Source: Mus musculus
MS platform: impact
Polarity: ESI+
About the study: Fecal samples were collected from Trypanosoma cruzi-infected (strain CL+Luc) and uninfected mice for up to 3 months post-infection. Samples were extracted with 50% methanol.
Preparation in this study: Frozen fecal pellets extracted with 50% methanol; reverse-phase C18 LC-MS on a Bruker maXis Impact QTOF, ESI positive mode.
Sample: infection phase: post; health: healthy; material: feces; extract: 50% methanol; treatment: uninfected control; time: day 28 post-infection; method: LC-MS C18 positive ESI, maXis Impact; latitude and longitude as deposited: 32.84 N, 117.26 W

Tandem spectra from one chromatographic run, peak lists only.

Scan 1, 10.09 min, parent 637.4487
447.2948 100%
505.3361 92%
621.4207 79%
117.0951 75%
389.2537 68%
563.3796 67%
419.2638 64%
635.1677 61%
593.3900 58%
634.4304 57%
477.3056 54%
535.3483 54%
175.1362 48%
634.0956 44%
424.2744 44%
635.4200 42%
453.2966 41%
634.9193 40%

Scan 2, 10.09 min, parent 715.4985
712.4772 100%
712.1438 88%
117.0952 70%
175.1366 63%
712.8138 61%
505.3366 40%
563.3775 36%
447.2945 34%
133.0895 34%
621.4177 33%
157.1267 33%
99.0847 33%
711.8056 32%
115.0793 31%
389.2539 30%
233.1779 30%
679.4616 29%
711.4526 28%

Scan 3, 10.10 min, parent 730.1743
726.8171 100%
117.0947 88%
727.1525 83%
447.2902 79%
175.1362 78%
505.3315 75%
726.4801 69%
621.4172 65%
563.3724 63%
679.4610 60%
389.2500 51%
133.0898 51%
99.0847 47%
727.4819 44%
157.1263 44%
697.4347 37%
115.0792 36%
349.1865 35%

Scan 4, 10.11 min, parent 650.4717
648.4332 100%
648.0993 86%
648.7672 63%
447.2943 59%
389.2533 50%
505.3368 50%
621.4215 45%
637.4161 42%
117.0952 41%
563.3790 41%
446.2878 32%
475.3087 31%
405.2491 30%
417.2672 29%
175.1363 29%
463.2913 28%
579.3715 27%
504.3316 25%

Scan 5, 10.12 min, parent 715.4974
712.1400 100%
117.0948 94%
712.4750 93%
175.1360 76%
447.2949 65%
711.8062 61%
505.3352 60%
389.2527 53%
99.0848 52%
621.4186 52%
679.4631 50%
563.3768 45%
711.4510 45%
115.0790 45%
712.8105 42%
233.1774 40%
157.1256 37%
133.0897 34%

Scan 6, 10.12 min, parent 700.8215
697.8020 100%
697.4657 80%
698.1355 58%
117.0951 46%
175.1360 39%
698.4685 31%
447.2936 30%
505.3356 28%
389.2521 28%
563.3782 24%
621.4180 23%
157.1260 23%
133.0899 23%
679.4597 22%
233.1776 21%
99.0840 21%
519.3331 18%
461.2923 18%

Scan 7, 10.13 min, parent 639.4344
639.4342 100%
447.2942 11%
389.2535 9%
505.3363 9%
621.4199 9%
563.3779 8%
419.2615 8%
453.2948 7%
117.0950 7%
593.3870 6%
175.1360 6%
482.3164 6%
477.3049 6%
361.2216 6%
395.2547 5%
424.2747 5%
511.3399 5%
409.2685 5%

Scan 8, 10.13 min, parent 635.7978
447.2943 100%
505.3360 80%
621.4191 71%
389.2539 71%
419.2635 69%
563.3770 68%
117.0950 67%
477.3028 54%
593.3904 53%
453.2955 51%
175.1370 50%
424.2742 50%
535.3439 48%
361.2217 43%
482.3174 42%
438.2904 39%
395.2538 38%
313.2018 34%

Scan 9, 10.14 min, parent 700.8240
697.4679 100%
697.8033 98%
117.0955 90%
175.1367 75%
447.2950 70%
679.4611 60%
505.3365 59%
621.4202 57%
389.2538 56%
698.1371 55%
563.3792 51%
697.1329 43%
157.1265 43%
99.0851 41%
667.4257 40%
233.1785 39%
115.0798 38%
432.2729 38%

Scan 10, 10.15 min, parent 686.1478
683.1282 100%
682.7925 71%
683.4617 65%
117.0953 30%
683.7961 30%
175.1368 27%
447.2943 22%
505.3365 19%
563.3772 18%
679.4631 16%
157.1262 16%
621.4193 15%
389.2536 15%
684.1298 13%
681.4414 13%
535.3476 12%
682.4517 12%
477.3063 12%

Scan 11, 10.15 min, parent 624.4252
624.4263 100%
447.2948 8%
505.3361 6%
389.2526 6%
621.4203 6%
433.2802 5%
563.3796 5%
117.0955 5%
431.2827 5%
491.3218 4%
607.4044 4%
549.3634 4%
375.2369 4%
402.2621 3%
460.3041 3%
438.2913 3%
175.1377 3%
373.2422 3%

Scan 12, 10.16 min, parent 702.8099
702.8096 100%
447.2950 9%
117.0951 9%
389.2534 8%
679.4626 8%
563.3792 7%
432.2724 7%
505.3364 7%
621.4187 7%
175.1367 6%
461.2934 5%
519.3328 5%
490.3150 5%
667.4267 5%
548.3557 5%
403.2509 5%
133.0897 4%
99.0851 4%

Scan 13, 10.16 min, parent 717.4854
717.4857 100%
447.2957 10%
117.0948 9%
505.3364 9%
679.4619 8%
621.4201 8%
389.2538 8%
175.1365 7%
454.2862 7%
563.3775 7%
483.3073 6%
409.2698 6%
425.2647 6%
711.4521 5%
380.2509 5%
396.2439 5%
99.0846 5%
541.3491 5%

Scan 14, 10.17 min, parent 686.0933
683.0725 100%
682.7370 82%
117.0857 70%
683.4063 63%
447.2587 60%
621.3690 50%
175.1224 49%
505.2953 46%
563.3318 44%
679.4076 40%
389.2230 37%
157.1131 35%
682.3957 32%
681.3878 30%
115.0702 27%
99.0764 27%
449.2385 27%
468.2634 26%

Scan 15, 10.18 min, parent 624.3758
624.3762 100%
447.2599 7%
389.2235 6%
621.3702 5%
505.2960 5%
433.2446 5%
563.3337 5%
607.3561 4%
431.2469 4%
117.0855 4%
549.3187 4%
491.2817 4%
375.2087 4%
402.2313 3%
460.2698 3%
489.2828 3%
409.2374 3%
373.2083 2%

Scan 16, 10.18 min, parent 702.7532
702.7532 100%
505.2964 9%
117.0855 9%
447.2592 8%
389.2228 8%
621.3696 7%
679.4075 7%
490.2750 7%
563.3316 6%
461.2571 6%
175.1223 6%
409.2371 6%
519.2929 5%
432.2374 5%
403.2202 5%
151.0770 5%
133.0789 5%
667.3706 5%

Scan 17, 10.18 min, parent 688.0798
688.0791 100%
447.2586 9%
505.2956 8%
563.3325 7%
117.0855 7%
389.2238 7%
621.3702 7%
679.4077 7%
468.2656 6%
439.2458 6%
410.2273 6%
497.2828 5%
175.1229 5%
681.3859 5%
438.2534 5%
623.3509 5%
526.2996 4%
391.2036 4%

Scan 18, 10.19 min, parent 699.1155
697.0755 100%
696.7408 94%
697.4103 81%
447.2598 44%
117.0858 40%
621.3696 38%
175.1222 34%
505.2962 34%
679.4073 33%
389.2220 29%
563.3326 26%
490.2743 25%
432.2375 25%
519.2929 24%
157.1141 22%
667.3742 22%
438.2563 21%
461.2561 21%

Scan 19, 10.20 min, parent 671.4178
668.3978 100%
668.0631 66%
668.7301 60%
117.0853 42%
447.2574 40%
505.2946 36%
175.1230 36%
563.3320 29%
621.3687 29%
389.2209 26%
669.0642 24%
637.3641 22%
521.2877 20%
233.1607 20%
405.2149 20%
115.0702 19%
157.1137 19%
463.2529 19%

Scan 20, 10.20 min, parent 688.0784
688.0781 100%
447.2584 9%
389.2218 9%
505.2948 8%
117.0858 8%
679.4045 7%
563.3322 7%
468.2652 7%
621.3689 7%
439.2465 7%
681.3859 6%
175.1226 6%
497.2805 6%
526.3019 5%
410.2260 5%
623.3514 5%
391.2018 5%
380.2173 5%

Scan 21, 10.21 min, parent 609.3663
609.3657 100%
447.2586 10%
389.2221 9%
505.2969 8%
563.3336 7%
438.2546 5%
117.0854 5%
467.2723 4%
409.2370 4%
380.2184 3%
175.1223 3%
496.2922 3%
448.2602 3%
331.1841 3%
525.3107 3%
506.2993 3%
313.1753 3%
233.1602 2%

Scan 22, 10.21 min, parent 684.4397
682.3988 100%
682.7369 81%
682.0657 78%
447.2595 53%
117.0854 50%
621.3699 43%
505.2955 42%
563.3323 41%
389.2229 40%
679.4057 39%
175.1225 39%
681.3878 37%
468.2644 33%
410.2272 30%
497.2836 29%
439.2457 29%
391.2007 28%
623.3491 28%

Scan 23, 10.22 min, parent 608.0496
447.2578 100%
505.2957 82%
389.2217 80%
563.3330 73%
438.2551 47%
467.2744 41%
409.2364 40%
117.0858 39%
605.0294 33%
380.2164 30%
496.2930 30%
313.1760 27%
331.1835 26%
175.1223 25%
604.6924 23%
467.7747 23%
564.3340 21%
438.7582 21%

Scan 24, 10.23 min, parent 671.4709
447.2939 100%
117.0951 92%
668.4512 89%
505.3358 81%
563.3770 78%
389.2518 76%
175.1368 70%
621.4187 67%
668.1159 66%
463.2900 53%
668.7851 50%
637.4149 50%
446.2876 49%
579.3712 48%
405.2470 48%
475.3075 47%
521.3297 42%
99.0848 39%

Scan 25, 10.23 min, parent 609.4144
609.4145 100%
447.2946 9%
505.3353 8%
563.3784 7%
389.2519 7%
438.2901 5%
409.2696 4%
467.3112 4%
117.0949 4%
380.2480 3%
331.2109 3%
313.2023 3%
496.3318 3%
351.2292 2%
467.8132 2%
175.1366 2%
371.2420 2%
564.3826 2%

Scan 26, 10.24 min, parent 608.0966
447.2941 100%
505.3362 80%
389.2536 79%
563.3776 70%
438.2892 42%
409.2699 39%
380.2480 37%
467.3097 36%
117.0945 34%
313.2012 31%
496.3321 31%
331.2111 27%
448.2988 26%
371.2439 25%
175.1365 25%
506.3379 24%
564.3824 24%
605.0751 22%

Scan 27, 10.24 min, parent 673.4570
673.4577 100%
447.2944 11%
505.3358 9%
563.3768 8%
389.2528 8%
621.4191 8%
446.2863 7%
117.0950 7%
475.3080 7%
405.2480 6%
504.3290 6%
417.2664 6%
175.1360 5%
637.4135 5%
388.2467 5%
438.2894 5%
380.2489 5%
463.2880 5%

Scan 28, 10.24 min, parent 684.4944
682.4533 100%
682.1196 70%
682.7902 62%
447.2941 46%
505.3362 34%
679.4606 33%
117.0948 33%
621.4172 32%
389.2533 32%
175.1368 28%
563.3766 28%
681.4400 23%
410.2609 22%
497.3226 22%
468.3017 21%
439.2802 21%
658.4487 20%
438.2902 20%

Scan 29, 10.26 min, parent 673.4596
673.4596 100%
447.2953 10%
621.4212 9%
505.3352 8%
389.2540 8%
563.3788 8%
446.2893 7%
117.0950 7%
475.3087 6%
175.1369 6%
637.4164 5%
504.3308 5%
417.2683 5%
409.2700 5%
388.2475 5%
438.2906 5%
463.2910 4%
405.2477 4%

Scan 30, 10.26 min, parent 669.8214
447.2951 100%
668.1168 96%
563.3788 92%
505.3373 91%
117.0953 91%
667.7834 85%
621.4205 85%
389.2546 84%
446.2889 73%
667.4476 68%
637.4158 66%
175.1372 65%
405.2487 63%
475.3085 62%
417.2685 60%
579.3733 55%
463.2921 50%
409.2713 48%

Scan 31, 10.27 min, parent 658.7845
658.7842 100%
447.2959 10%
505.3369 9%
389.2542 9%
621.4215 8%
424.2752 8%
117.0955 8%
563.3793 8%
651.4319 7%
419.2634 7%
453.2979 6%
175.1365 6%
409.2710 6%
477.3057 6%
593.3885 6%
361.2238 5%
467.3120 5%
395.2548 5%

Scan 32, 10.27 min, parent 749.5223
746.5039 100%
746.1682 99%
117.0953 77%
175.1369 66%
447.2907 57%
621.4169 56%
563.3734 55%
745.8317 52%
746.8361 52%
505.3320 51%
679.4624 45%
157.1266 44%
737.5018 44%
233.1784 43%
99.0849 40%
389.2521 39%
115.0801 38%
133.0898 32%

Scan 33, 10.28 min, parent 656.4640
447.2967 100%
505.3391 75%
117.0955 75%
389.2555 72%
621.4231 71%
563.3797 71%
419.2660 69%
651.4337 67%
477.3069 61%
653.4435 60%
535.3497 58%
593.3937 55%
653.7795 52%
175.1375 52%
424.2762 47%
395.2556 45%
453.2990 45%
409.2715 43%

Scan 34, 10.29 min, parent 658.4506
658.4512 100%
447.2976 7%
621.4221 5%
563.3809 5%
389.2548 5%
505.3389 5%
651.4358 5%
419.2658 4%
117.0956 4%
453.2983 4%
424.2760 4%
477.3076 4%
175.1380 3%
593.3907 3%
482.3184 3%
438.2929 3%
409.2716 3%
361.2241 3%

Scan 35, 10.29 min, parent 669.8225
667.7829 100%
667.4493 95%
668.1201 92%
447.2968 88%
505.3386 76%
117.0956 74%
563.3805 74%
621.4233 70%
389.2550 70%
175.1373 58%
446.2904 57%
417.2692 53%
637.4157 50%
405.2487 48%
475.3110 45%
409.2709 42%
463.2923 42%
579.3762 42%

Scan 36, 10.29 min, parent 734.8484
731.8275 100%
731.4934 96%
117.0955 83%
175.1372 80%
732.1609 58%
731.1567 48%
505.3377 41%
563.3811 39%
732.4982 39%
157.1270 39%
679.4648 37%
133.0904 35%
447.2971 34%
621.4233 34%
389.2565 33%
99.0854 30%
233.1785 29%
711.4583 29%

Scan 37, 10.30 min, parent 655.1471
447.2968 100%
389.2552 84%
505.3375 79%
621.4221 78%
563.3802 77%
419.2650 66%
117.0957 66%
651.4337 62%
477.3078 60%
653.4449 59%
593.3904 57%
175.1372 55%
424.2764 53%
453.2971 51%
482.3207 51%
409.2725 49%
535.3480 46%
438.2926 44%

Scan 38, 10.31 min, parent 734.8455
731.4900 100%
731.8256 99%
117.0949 96%
175.1372 73%
731.1547 57%
447.2953 53%
505.3353 53%
732.1622 50%
389.2529 50%
563.3775 49%
621.4202 49%
679.4621 49%
99.0849 46%
133.0898 43%
233.1786 42%
157.1265 41%
115.0791 40%
454.2874 35%

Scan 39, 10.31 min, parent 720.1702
717.1511 100%
716.8158 89%
717.4869 61%
117.0950 48%
175.1371 36%
717.8205 26%
447.2944 25%
505.3358 25%
157.1263 25%
679.4631 24%
99.0852 23%
389.2552 22%
716.4786 22%
233.1779 20%
563.3791 20%
133.0899 19%
621.4209 17%
115.0787 16%

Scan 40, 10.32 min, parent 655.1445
447.2958 100%
505.3362 77%
389.2542 67%
621.4213 65%
563.3790 63%
117.0952 59%
419.2645 57%
651.4320 55%
453.2954 54%
424.2758 52%
482.3181 47%
477.3056 46%
593.3887 46%
175.1370 45%
395.2538 45%
438.2903 42%
535.3472 42%
361.2233 41%

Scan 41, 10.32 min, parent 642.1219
639.1014 100%
639.4357 86%
638.7675 75%
447.2948 60%
638.6713 58%
117.0958 54%
505.3364 51%
621.4205 50%
389.2534 50%
563.3796 48%
491.3209 41%
607.4041 40%
433.2801 39%
549.3647 37%
175.1368 37%
375.2362 34%
638.9263 34%
639.7704 33%

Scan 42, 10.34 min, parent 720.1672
716.8104 100%
717.1477 96%
117.0944 89%
717.4826 62%
175.1361 61%
447.2931 47%
716.4768 47%
505.3346 46%
563.3749 43%
679.4576 42%
389.2506 41%
621.4178 41%
133.0894 38%
99.0842 38%
233.1772 37%
461.2899 35%
157.1249 34%
490.3144 34%

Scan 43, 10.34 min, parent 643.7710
643.7706 100%
447.2936 7%
621.4185 6%
389.2518 5%
563.3770 5%
505.3340 5%
117.0945 5%
433.2774 5%
460.3021 5%
491.3177 5%
431.2811 4%
607.4005 4%
175.1359 4%
409.2690 4%
438.2878 4%
402.2597 4%
549.3609 3%
375.2350 3%

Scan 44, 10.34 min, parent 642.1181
447.2944 100%
563.3757 84%
505.3336 80%
433.2789 79%
621.4159 79%
117.0946 76%
389.2527 74%
639.1005 71%
607.4026 68%
638.7651 60%
175.1361 60%
549.3624 60%
431.2794 59%
375.2369 58%
491.3189 56%
460.2991 51%
402.2608 51%
639.4276 49%

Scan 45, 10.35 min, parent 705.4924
702.4729 100%
702.1380 78%
702.8071 65%
117.0943 33%
175.1361 31%
703.1414 27%
447.2914 25%
621.4173 22%
157.1259 22%
679.4590 21%
505.3350 20%
389.2527 20%
681.4391 18%
563.3762 17%
233.1775 16%
449.2725 15%
651.4290 15%
99.0844 15%

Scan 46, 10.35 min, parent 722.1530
722.1542 100%
447.2943 8%
117.0944 7%
679.4596 7%
505.3330 7%
621.4178 6%
563.3754 6%
490.3127 6%
389.2520 6%
403.2510 6%
432.2713 5%
175.1358 5%
461.2914 5%
519.3331 5%
438.2889 5%
409.2682 4%
548.3566 4%
667.4226 4%

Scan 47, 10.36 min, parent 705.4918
702.4716 100%
702.1370 84%
702.8059 63%
117.0945 60%
447.2925 48%
175.1359 46%
505.3334 43%
621.4166 40%
563.3752 38%
679.4579 38%
157.1255 36%
389.2520 33%
468.2995 31%
115.0791 31%
703.1407 30%
681.4405 27%
99.0841 26%
233.1775 25%

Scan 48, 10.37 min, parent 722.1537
722.1539 100%
447.2941 8%
505.3345 7%
461.2909 7%
117.0946 7%
490.3108 7%
621.4163 7%
432.2724 6%
679.4587 6%
175.1357 6%
563.3777 6%
389.2517 5%
519.3329 5%
548.3523 5%
438.2881 5%
667.4219 5%
403.2502 4%
409.2686 4%

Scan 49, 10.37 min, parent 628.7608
628.7604 100%
447.2930 11%
505.3349 9%
621.4168 8%
563.3764 8%
389.2511 7%
438.2873 6%
409.2676 5%
117.0942 4%
467.3085 4%
380.2455 4%
496.3319 4%
175.1353 3%
313.2025 3%
564.3784 3%
438.7913 3%
371.2416 3%
409.7691 3%

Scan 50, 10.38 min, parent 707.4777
707.4781 100%
447.2917 8%
117.0942 7%
505.3336 6%
679.4575 6%
563.3767 6%
389.2519 6%
497.3207 6%
621.4176 6%
468.3003 5%
439.2805 5%
526.3416 4%
410.2568 4%
438.2871 4%
175.1357 4%
681.4401 4%
409.2681 4%
381.2383 4%

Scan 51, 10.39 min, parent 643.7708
643.7704 100%
447.2946 7%
389.2527 6%
505.3340 6%
621.4169 5%
563.3765 5%
433.2780 5%
607.4031 5%
431.2808 4%
491.3188 4%
375.2361 4%
460.3031 4%
489.3222 4%
549.3615 4%
402.2603 4%
117.0941 4%
438.2889 4%
409.2678 4%

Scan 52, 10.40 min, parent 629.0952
629.0954 100%
447.2935 10%
505.3347 9%
621.4189 8%
563.3779 8%
389.2523 7%
438.2892 6%
409.2689 5%
467.3106 5%
117.0948 4%
380.2473 4%
175.1362 4%
496.3298 3%
371.2420 3%
622.4229 3%
331.2096 3%
467.8125 3%
438.7908 3%

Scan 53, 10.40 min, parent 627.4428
447.2929 100%
621.4180 76%
505.3347 76%
563.3768 75%
389.2520 72%
624.4219 64%
409.2676 50%
438.2896 43%
117.0948 38%
175.1363 38%
624.7578 36%
467.3111 35%
624.0901 35%
380.2487 33%
496.3315 32%
313.1996 29%
622.4185 28%
371.2432 25%

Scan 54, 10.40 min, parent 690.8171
687.7964 100%
688.1308 68%
687.4614 67%
688.4662 52%
117.0947 47%
447.2935 44%
505.3340 41%
175.1358 40%
563.3753 38%
679.4584 36%
621.4171 36%
389.2520 33%
157.1262 29%
637.4122 27%
463.2882 27%
688.7161 26%
405.2469 25%
475.3073 24%

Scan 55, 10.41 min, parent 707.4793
707.4796 100%
447.2922 9%
505.3350 8%
117.0942 8%
439.2792 7%
389.2523 7%
468.3013 7%
563.3763 7%
679.4569 6%
621.4161 6%
497.3199 6%
438.2880 6%
410.2596 6%
409.2688 5%
175.1363 5%
526.3431 5%
681.4423 5%
381.2368 5%

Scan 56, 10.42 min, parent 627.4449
447.2955 100%
621.4203 90%
389.2534 84%
505.3362 79%
563.3790 78%
438.2901 52%
409.2715 46%
467.3117 45%
117.0953 42%
496.3310 39%
175.1365 33%
380.2488 31%
622.4236 29%
624.4239 28%
371.2421 26%
438.7939 26%
564.3818 26%
448.2982 26%

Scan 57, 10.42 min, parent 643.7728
643.7733 100%
447.2951 7%
505.3374 5%
621.4185 5%
563.3785 5%
389.2535 5%
642.1773 5%
433.2792 4%
431.2819 4%
607.4039 4%
491.3212 4%
549.3631 4%
375.2377 4%
117.0945 4%
402.2606 4%
409.2700 4%
460.3050 4%
641.9269 3%

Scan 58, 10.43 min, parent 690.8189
687.7984 100%
117.0954 87%
447.2946 85%
687.4673 80%
563.3776 77%
505.3366 73%
175.1368 71%
621.4213 70%
389.2523 70%
679.4632 66%
688.1357 64%
688.4689 58%
637.4144 56%
446.2878 55%
405.2495 49%
475.3089 49%
157.1258 49%
463.2899 49%

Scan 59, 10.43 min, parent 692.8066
692.8060 100%
447.2949 10%
505.3360 9%
389.2544 7%
117.0950 7%
679.4617 7%
446.2883 7%
621.4216 7%
563.3788 7%
417.2670 6%
409.2703 5%
504.3300 5%
533.3494 5%
438.2910 5%
405.2486 5%
475.3095 5%
463.2909 5%
637.4163 5%

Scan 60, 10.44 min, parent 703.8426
701.8038 100%
701.4693 78%
702.1371 78%
447.2952 57%
117.0949 55%
679.4606 53%
505.3366 51%
389.2532 47%
621.4208 45%
175.1368 43%
563.3773 43%
439.2818 39%
468.3029 37%
677.7929 37%
497.3220 35%
410.2601 34%
681.4431 33%
409.2687 32%

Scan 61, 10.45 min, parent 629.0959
629.0966 100%
447.2948 9%
621.4190 8%
505.3353 8%
389.2530 7%
563.3785 7%
409.2698 5%
467.3111 5%
438.2905 5%
117.0951 4%
380.2479 4%
496.3322 4%
175.1366 3%
622.4221 3%
331.2118 3%
371.2428 3%
467.8119 3%
351.2281 3%

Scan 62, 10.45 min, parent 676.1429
673.1240 100%
672.7892 59%
673.4586 58%
447.2941 44%
621.4187 35%
117.0945 35%
673.7925 33%
419.2640 32%
563.3785 32%
505.3370 31%
389.2521 28%
477.3065 28%
175.1357 25%
651.4284 24%
593.3874 22%
535.3455 22%
395.2538 22%
424.2751 21%

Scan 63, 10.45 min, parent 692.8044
692.8054 100%
447.2926 8%
505.3354 8%
621.4182 7%
679.4612 7%
563.3771 7%
389.2534 7%
475.3093 7%
117.0952 7%
446.2881 6%
417.2658 6%
504.3307 6%
409.2690 6%
438.2894 5%
467.3113 5%
388.2450 5%
175.1362 5%
405.2484 5%

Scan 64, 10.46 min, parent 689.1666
687.4627 100%
117.0949 98%
447.2950 95%
505.3352 85%
679.4588 85%
621.4181 75%
389.2533 74%
687.1273 73%
175.1366 69%
446.2871 64%
563.3777 64%
686.7922 60%
475.3095 58%
637.4152 55%
417.2671 54%
504.3286 53%
405.2466 50%
463.2889 49%

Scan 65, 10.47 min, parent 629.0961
629.0964 100%
447.2947 9%
621.4196 8%
505.3350 7%
563.3770 7%
389.2529 7%
438.2903 5%
409.2697 5%
467.3104 4%
380.2482 4%
117.0949 4%
496.3308 3%
313.2008 3%
622.4241 3%
175.1363 2%
351.2285 2%
438.7920 2%
467.8133 2%

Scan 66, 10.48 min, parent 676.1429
673.1230 100%
447.2944 97%
117.0950 95%
505.3371 84%
419.2644 80%
651.4298 79%
477.3045 75%
563.3767 75%
621.4196 72%
389.2530 71%
672.7870 67%
593.3891 61%
175.1362 61%
673.4569 60%
424.2737 56%
453.2951 55%
535.3468 52%
511.3378 50%

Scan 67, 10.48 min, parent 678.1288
678.1292 100%
447.2940 9%
117.0946 7%
453.2942 7%
505.3355 7%
482.3148 7%
621.4185 7%
389.2526 6%
563.3770 6%
419.2632 6%
651.4285 6%
424.2751 6%
438.2892 6%
395.2540 6%
380.2484 5%
409.2688 5%
477.3057 5%
593.3871 5%

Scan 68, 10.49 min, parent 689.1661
687.1251 100%
686.7908 89%
687.4604 83%
447.2940 83%
679.4613 77%
505.3348 76%
117.0950 72%
389.2520 67%
563.3766 66%
621.4187 65%
175.1362 64%
446.2879 61%
475.3078 53%
417.2661 50%
438.2905 49%
637.4146 48%
467.3109 46%
405.2475 46%

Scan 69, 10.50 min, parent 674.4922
447.2965 100%
117.0956 84%
505.3370 81%
621.4210 72%
389.2540 70%
419.2643 68%
453.2961 68%
563.3792 65%
175.1367 60%
651.4313 60%
477.3058 58%
424.2750 57%
593.3891 57%
482.3179 56%
409.2702 53%
672.7908 53%
438.2908 51%
511.3380 49%

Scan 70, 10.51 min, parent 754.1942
750.8392 100%
117.0953 100%
175.1374 92%
751.1739 91%
751.5112 70%
750.5024 58%
505.3383 54%
447.2947 54%
679.4610 54%
621.4188 51%
563.3795 51%
157.1268 50%
737.5042 46%
99.0851 43%
389.2539 42%
711.4540 39%
233.1797 38%
483.3073 37%

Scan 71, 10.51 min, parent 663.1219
663.1213 100%
447.2953 7%
505.3369 7%
621.4201 6%
389.2531 6%
433.2790 6%
117.0953 5%
563.3785 5%
431.2831 5%
491.3214 4%
460.3027 4%
175.1375 4%
409.2693 4%
467.3128 4%
438.2928 4%
489.3256 4%
375.2380 4%
402.2640 4%

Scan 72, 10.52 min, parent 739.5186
736.4990 100%
736.1656 80%
736.8341 58%
175.1375 42%
117.0953 38%
737.5025 33%
737.1666 26%
735.8242 25%
157.1268 24%
447.2940 22%
563.3771 21%
233.1780 19%
505.3360 19%
621.4205 19%
389.2551 18%
115.0792 18%
725.4704 18%
679.4615 17%

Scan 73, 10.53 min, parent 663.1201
663.1208 100%
447.2939 7%
505.3361 6%
621.4185 6%
117.0951 6%
563.3761 6%
431.2834 6%
433.2785 5%
389.2527 5%
489.3252 5%
438.2915 5%
460.3044 4%
409.2689 4%
375.2361 4%
549.3629 4%
491.3209 4%
175.1364 4%
467.3117 4%

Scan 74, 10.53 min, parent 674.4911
447.2960 100%
505.3349 92%
117.0950 90%
621.4185 83%
453.2963 76%
651.4306 76%
563.3768 71%
389.2523 70%
175.1366 69%
419.2642 66%
424.2744 65%
482.3164 63%
593.3887 61%
477.3047 57%
438.2900 56%
467.3108 54%
511.3382 49%
395.2531 49%
